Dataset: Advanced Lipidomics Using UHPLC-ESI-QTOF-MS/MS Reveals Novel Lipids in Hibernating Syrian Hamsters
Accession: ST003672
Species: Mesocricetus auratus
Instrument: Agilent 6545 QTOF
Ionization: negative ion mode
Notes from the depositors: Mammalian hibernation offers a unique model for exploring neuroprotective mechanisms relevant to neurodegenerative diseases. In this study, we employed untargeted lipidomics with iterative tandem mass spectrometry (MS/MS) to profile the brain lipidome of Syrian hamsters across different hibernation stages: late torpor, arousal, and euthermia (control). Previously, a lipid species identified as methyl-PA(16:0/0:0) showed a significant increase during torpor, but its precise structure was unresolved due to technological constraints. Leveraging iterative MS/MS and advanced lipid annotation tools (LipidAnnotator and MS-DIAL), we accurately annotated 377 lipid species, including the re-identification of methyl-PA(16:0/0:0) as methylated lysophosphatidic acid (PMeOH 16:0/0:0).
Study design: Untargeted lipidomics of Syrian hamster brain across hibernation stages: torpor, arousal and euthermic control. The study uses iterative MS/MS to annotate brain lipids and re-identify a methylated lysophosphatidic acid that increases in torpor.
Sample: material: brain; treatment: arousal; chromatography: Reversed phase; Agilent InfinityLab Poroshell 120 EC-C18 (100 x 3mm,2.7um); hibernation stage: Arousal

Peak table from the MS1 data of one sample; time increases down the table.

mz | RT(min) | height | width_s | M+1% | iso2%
861.677 | 12.15 | 3.8e3 | 3 | - | -
834.657 | 12.15 | 3.7e3 | 2 | 51 | 49
798.680 | 12.15 | 2.4e3 | 3 | 60 | -
845.610 | 12.15 | 2.0e3 | 15 | - | -
278.186 | 12.15 | 1.7e3 | 80 | - | -
493.337 | 12.15 | 1.7e3 | 133 | - | -
389.290 | 12.15 | 1.6e3 | 4 | - | -
949.593 | 12.15 | 8.8e2 | 2 | - | -
725.450 | 12.15 | 8.1e2 | 3 | - | -
1004.767 | 12.16 | 2.3e3 | 2 | 58 | -
693.479 | 12.16 | 1.8e3 | 49 | 59 | -
899.695 | 12.16 | 1.8e3 | 2 | - | -
744.625 | 12.16 | 1.5e3 | 3 | - | -
771.645 | 12.16 | 1.5e3 | 4 | - | -
836.696 | 12.17 | 2.5e3 | 3 | - | -
970.667 | 12.17 | 2.0e3 | 2 | - | -
768.669 | 12.17 | 1.8e3 | 3 | 52 | -
521.273 | 12.17 | 1.6e3 | 44 | - | -
415.306 | 12.17 | 1.4e3 | 2 | - | -
893.608 | 12.17 | 1.3e3 | 5 | - | -
701.572 | 12.17 | 1.2e3 | 4 | - | -
309.279 | 12.17 | 1.0e3 | 3 | - | -
418.325 | 12.17 | 9.1e2 | 3 | - | -
978.720 | 12.17 | 8.2e2 | 2 | - | -
924.674 | 12.18 | 5.7e3 | 3 | 54 | -
1030.783 | 12.18 | 3.0e3 | 3 | 62 | -
738.659 | 12.18 | 2.1e3 | 4 | 46 | -
1180.680 | 12.18 | 1.1e3 | 2 | - | -
942.633 | 12.18 | 1.1e3 | 2 | 89 | -
313.077 | 12.18 | 1.1e3 | 5 | - | -
1262.684 | 12.18 | 9.6e2 | 2 | - | -
362.980 | 12.18 | 8.6e2 | 3 | - | -
902.853 | 12.18 | 5.2e3 | 3 | 60 | 30
726.539 | 12.18 | 3.6e3 | 3 | 46 | -
1056.690 | 12.18 | 2.5e3 | 3 | 61 | -
981.769 | 12.18 | 2.3e3 | 2 | - | -
736.645 | 12.18 | 2.0e3 | 3 | 57 | -
974.690 | 12.18 | 1.8e3 | 5 | - | -
924.805 | 12.18 | 1.7e3 | 3 | 72 | -
699.632 | 12.18 | 1.3e3 | 3 | - | -
722.632 | 12.18 | 1.2e3 | 2 | - | -
1138.692 | 12.18 | 1.2e3 | 2 | - | -
986.819 | 12.18 | 1.1e3 | 3 | - | -
625.573 | 12.18 | 9.6e2 | 13 | - | -
665.527 | 12.18 | 8.7e2 | 5 | - | -
639.563 | 12.18 | 8.4e2 | 2 | - | -
568.975 | 12.18 | 8.1e2 | 2 | - | -
712.638 | 12.19 | 5.5e3 | 4 | 38 | -
930.885 | 12.19 | 5.5e3 | 3 | 64 | 20
728.539 | 12.19 | 4.4e3 | 3 | 44 | -
1006.782 | 12.19 | 4.3e3 | 3 | 74 | -
620.597 | 12.19 | 3.5e3 | 3 | 48 | -
158.974 | 12.19 | 3.1e3 | 7 | - | -
664.623 | 12.19 | 1.7e3 | 5 | - | -
958.787 | 12.19 | 1.5e3 | 3 | 59 | -
1013.775 | 12.19 | 1.3e3 | 2 | - | -
948.593 | 12.19 | 8.8e2 | 10 | - | -
734.591 | 12.20 | 5.9e3 | 4 | 51 | -
860.674 | 12.20 | 2.0e3 | 2 | - | -
130.943 | 12.20 | 2.0e3 | 3 | - | -
1038.786 | 12.20 | 1.8e3 | 3 | - | -
650.608 | 12.20 | 1.6e3 | 2 | - | -
701.599 | 12.20 | 1.5e3 | 4 | - | -
938.820 | 12.20 | 1.2e3 | 3 | 82 | -
713.602 | 12.20 | 1.2e3 | 2 | - | -
720.604 | 12.20 | 1.1e3 | 7 | - | -
185.080 | 12.20 | 9.3e2 | 6 | - | -
688.597 | 12.20 | 9.2e2 | 2 | - | -
786.627 | 12.20 | 8.7e2 | 4 | - | -
720.647 | 12.20 | 8.6e2 | 2 | - | -
793.655 | 12.21 | 3.2e3 | 5 | 65 | -
746.640 | 12.21 | 2.1e3 | 4 | - | -
1015.791 | 12.21 | 1.9e3 | 5 | - | -
972.806 | 12.21 | 1.5e3 | 3 | 83 | -
742.653 | 12.21 | 1.4e3 | 6 | - | -
607.565 | 12.21 | 1.3e3 | 31 | - | -
1011.758 | 12.21 | 9.2e2 | 3 | - | -
1519.957 | 12.21 | 7.5e2 | 4 | - | -
1156.704 | 12.22 | 4.1e3 | 3 | 63 | -
1198.692 | 12.22 | 2.7e3 | 3 | 65 | -
745.630 | 12.22 | 2.6e3 | 4 | - | -
910.620 | 12.22 | 2.4e3 | 3 | - | -
1280.695 | 12.22 | 2.0e3 | 3 | 74 | -
914.726 | 12.22 | 2.0e3 | 4 | 60 | -
1134.722 | 12.22 | 1.8e3 | 3 | - | -
917.702 | 12.22 | 1.7e3 | 4 | 69 | -
1116.691 | 12.22 | 1.2e3 | 2 | - | -
1176.710 | 12.22 | 9.6e2 | 2 | - | -
996.731 | 12.22 | 7.4e2 | 3 | - | -
988.675 | 12.23 | 4.2e3 | 3 | 69 | -
732.649 | 12.23 | 3.7e3 | 3 | 51 | -
960.642 | 12.23 | 3.6e3 | 3 | 67 | 26
826.632 | 12.23 | 3.2e3 | 4 | 62 | -
908.626 | 12.23 | 2.3e3 | 3 | - | -
946.672 | 12.23 | 1.7e3 | 3 | - | -
1106.883 | 12.23 | 1.3e3 | 2 | - | -
1112.963 | 12.23 | 1.3e3 | 2 | - | -
1469.947 | 12.23 | 1.3e3 | 2 | - | -
928.717 | 12.23 | 1.2e3 | 2 | - | -
986.686 | 12.23 | 1.1e3 | 2 | - | -
637.417 | 12.23 | 9.8e2 | 6 | - | -
900.713 | 12.23 | 5.8e3 | 3 | 53 | -
800.616 | 12.23 | 4.8e3 | 3 | 51 | -
833.627 | 12.23 | 3.3e3 | 3 | - | -
860.655 | 12.23 | 3.1e3 | 3 | - | -
982.717 | 12.23 | 2.7e3 | 3 | 59 | -
809.608 | 12.23 | 2.6e3 | 4 | 42 | -
885.627 | 12.23 | 1.7e3 | 2 | - | -
878.625 | 12.23 | 1.6e3 | 3 | - | -
911.637 | 12.23 | 1.5e3 | 3 | - | -
1040.803 | 12.23 | 1.5e3 | 3 | - | -
922.694 | 12.23 | 1.4e3 | 2 | - | -
1064.719 | 12.23 | 1.1e3 | 2 | - | -
913.661 | 12.23 | 1.0e3 | 2 | - | -
796.622 | 12.24 | 5.5e3 | 4 | 48 | 15
652.598 | 12.24 | 1.9e3 | 5 | - | -
852.611 | 12.24 | 1.6e3 | 4 | 67 | -
882.619 | 12.24 | 1.3e3 | 3 | - | -
934.612 | 12.24 | 9.1e2 | 2 | - | -
549.523 | 12.24 | 7.4e2 | 8 | - | -
988.771 | 12.25 | 3.5e3 | 2 | 60 | -
1026.773 | 12.25 | 1.9e3 | 3 | 69 | 46
883.686 | 12.25 | 1.4e3 | 3 | 65 | -
1496.965 | 12.25 | 1.2e3 | 6 | - | -
1016.794 | 12.25 | 9.6e2 | 4 | - | -
1014.787 | 12.26 | 3.3e3 | 5 | - | -
579.534 | 12.26 | 1.8e3 | 25 | 44 | 82
1052.787 | 12.26 | 1.2e3 | 3 | 65 | -
651.556 | 12.26 | 8.9e2 | 2 | - | -
898.734 | 12.27 | 2.7e3 | 2 | 59 | -
1056.797 | 12.27 | 1.0e3 | 2 | - | -
1010.702 | 12.27 | 9.8e2 | 4 | - | -
731.607 | 12.27 | 7.2e2 | 3 | - | -
938.757 | 12.28 | 3.3e3 | 3 | 61 | -
944.647 | 12.28 | 1.4e3 | 2 | - | -
677.568 | 12.28 | 1.3e3 | 4 | - | -
1066.690 | 12.28 | 1.3e3 | 4 | - | -
894.620 | 12.28 | 1.2e3 | 3 | - | -
669.570 | 12.28 | 1.0e3 | 2 | - | -
1140.710 | 12.28 | 8.1e2 | 2 | - | -
902.686 | 12.28 | 3.9e3 | 5 | - | -
1036.724 | 12.28 | 3.2e3 | 3 | 77 | 33
984.686 | 12.28 | 1.7e3 | 5 | 72 | -
1058.705 | 12.28 | 1.6e3 | 2 | 67 | -
972.678 | 12.28 | 1.5e3 | 3 | 70 | -
1517.943 | 12.28 | 8.4e2 | 4 | - | -
990.788 | 12.29 | 4.4e3 | 3 | 68 | 25
741.603 | 12.29 | 4.0e3 | 4 | 57 | 26
626.359 | 12.29 | 3.3e3 | 4 | 40 | -
240.968 | 12.29 | 1.6e3 | 78 | - | -
785.660 | 12.29 | 8.5e2 | 2 | - | -
685.608 | 12.30 | 5.8e3 | 3 | - | -
686.608 | 12.30 | 4.2e3 | 3 | 33 | -
695.582 | 12.30 | 3.0e3 | 4 | - | -
899.682 | 12.30 | 2.0e3 | 4 | - | -
648.628 | 12.30 | 2.0e3 | 2 | - | -
565.519 | 12.30 | 1.8e3 | 49 | - | -
860.673 | 12.30 | 1.7e3 | 5 | 64 | -
887.695 | 12.30 | 1.2e3 | 2 | - | -
925.697 | 12.30 | 1.1e3 | 2 | - | -
483.308 | 12.30 | 9.0e2 | 6 | - | -
691.544 | 12.31 | 3.5e3 | 3 | 47 | 40
884.718 | 12.31 | 3.5e3 | 3 | 48 | -
719.590 | 12.31 | 2.3e3 | 44 | - | -
658.589 | 12.31 | 1.6e3 | 3 | - | -
736.607 | 12.31 | 1.5e3 | 3 | - | -
824.695 | 12.31 | 1.1e3 | 2 | - | -
331.263 | 12.31 | 1.1e3 | 2 | - | -
565.438 | 12.31 | 8.8e2 | 6 | - | -
721.596 | 12.31 | 8.5e2 | 3 | - | -
782.685 | 12.31 | 8.3e2 | 3 | - | -
752.675 | 12.32 | 3.9e3 | 4 | 51 | 22
755.651 | 12.32 | 1.5e3 | 4 | 73 | -
1521.974 | 12.32 | 1.4e3 | 5 | 95 | -
627.522 | 12.32 | 1.2e3 | 9 | - | -
1445.945 | 12.32 | 8.9e2 | 7 | - | -
806.986 | 12.32 | 8.8e2 | 4 | - | -
696.605 | 12.33 | 3.4e3 | 4 | - | -
774.622 | 12.33 | 2.3e3 | 3 | - | -
410.407 | 12.33 | 2.0e3 | 34 | - | -
728.628 | 12.33 | 1.8e3 | 5 | - | -
652.607 | 12.33 | 1.7e3 | 15 | - | -
670.590 | 12.33 | 4.7e3 | 3 | 53 | 37
724.638 | 12.33 | 3.8e3 | 4 | 46 | -
729.634 | 12.33 | 3.7e3 | 4 | 58 | -
748.606 | 12.33 | 3.6e3 | 3 | 45 | -
702.614 | 12.33 | 2.7e3 | 4 | 52 | 42
983.018 | 12.33 | 2.6e3 | 7 | - | -
779.634 | 12.33 | 2.2e3 | 5 | - | -
734.664 | 12.33 | 1.8e3 | 4 | 52 | -
185.153 | 12.33 | 1.4e3 | 99 | - | -
582.369 | 12.33 | 1.0e3 | 4 | - | -
780.634 | 12.34 | 3.0e3 | 4 | 36 | -
664.623 | 12.34 | 2.9e3 | 3 | 50 | -
727.620 | 12.34 | 2.4e3 | 4 | - | -
1471.960 | 12.34 | 2.3e3 | 4 | 99 | -
666.638 | 12.34 | 1.9e3 | 3 | 45 | -
700.601 | 12.34 | 1.5e3 | 4 | 70 | -
1493.943 | 12.34 | 1.5e3 | 3 | 93 | -
634.613 | 12.34 | 1.2e3 | 2 | - | -
